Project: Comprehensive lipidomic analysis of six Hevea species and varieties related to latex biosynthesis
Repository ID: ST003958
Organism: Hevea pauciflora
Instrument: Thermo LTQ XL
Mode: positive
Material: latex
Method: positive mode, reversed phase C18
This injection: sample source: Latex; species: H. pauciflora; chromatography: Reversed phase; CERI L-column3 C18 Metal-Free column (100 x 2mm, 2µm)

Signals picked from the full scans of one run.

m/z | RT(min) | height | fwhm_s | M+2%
265.2 | 20.06 | 3.6e3 | 28 | -
549.5 | 20.19 | 7.2e3 | 16 | -
429.1 | 20.19 | 7.1e3 | 151 | -
728.6 | 20.19 | 4.1e3 | 24 | -
219.1 | 20.19 | 3.6e3 | 45 | -
537.5 | 20.19 | 3.5e3 | 20 | -
705.5 | 20.19 | 3.1e3 | 24 | -
961.7 | 20.19 | 3.0e3 | 25 | -
1031.6 | 20.19 | 2.6e3 | 28 | -
605.5 | 20.26 | 5.2e3 | 16 | -
430.1 | 20.26 | 3.9e3 | 41 | -
249.1 | 20.26 | 3.8e3 | 90 | -
951.7 | 20.33 | 8.4e3 | 20 | -
209.1 | 20.33 | 5.5e3 | 155 | -
1003.3 | 20.33 | 3.3e3 | 33 | -
1146.6 | 20.33 | 2.6e3 | 94 | -
283.3 | 20.33 | 1.9e3 | 25 | -
341.1 | 20.40 | 7.2e3 | 100 | -
532.4 | 20.40 | 4.9e3 | 78 | -
331.2 | 20.40 | 3.2e3 | 45 | -
281.1 | 20.40 | 3.2e3 | 57 | -
221.1 | 20.40 | 3.0e3 | 57 | -
830.7 | 20.46 | 4.9e3 | 24 | -
717.6 | 20.53 | 5.2e3 | 20 | -
852.7 | 20.53 | 5.2e3 | 16 | -
699.5 | 20.60 | 5.3e3 | 29 | -
666.6 | 20.67 | 8.5e3 | 20 | -
265.3 | 20.67 | 5.4e3 | 29 | -
415.1 | 20.67 | 3.9e3 | 94 | -
598.6 | 20.74 | 7.8e3 | 25 | -
401.1 | 20.74 | 4.9e3 | 69 | -
684.6 | 20.80 | 6.9e3 | 16 | -
742.6 | 20.80 | 5.8e3 | 25 | -
719.5 | 20.80 | 5.4e3 | 21 | -
927.2 | 20.80 | 3.6e3 | 45 | -
487.3 | 20.80 | 2.6e3 | 78 | -
427.1 | 20.80 | 2.3e3 | 37 | -
1222.3 | 20.87 | 6.8e3 | 17 | -
714.6 | 20.87 | 4.2e3 | 25 | -
763.4 | 20.87 | 3.3e3 | 53 | -
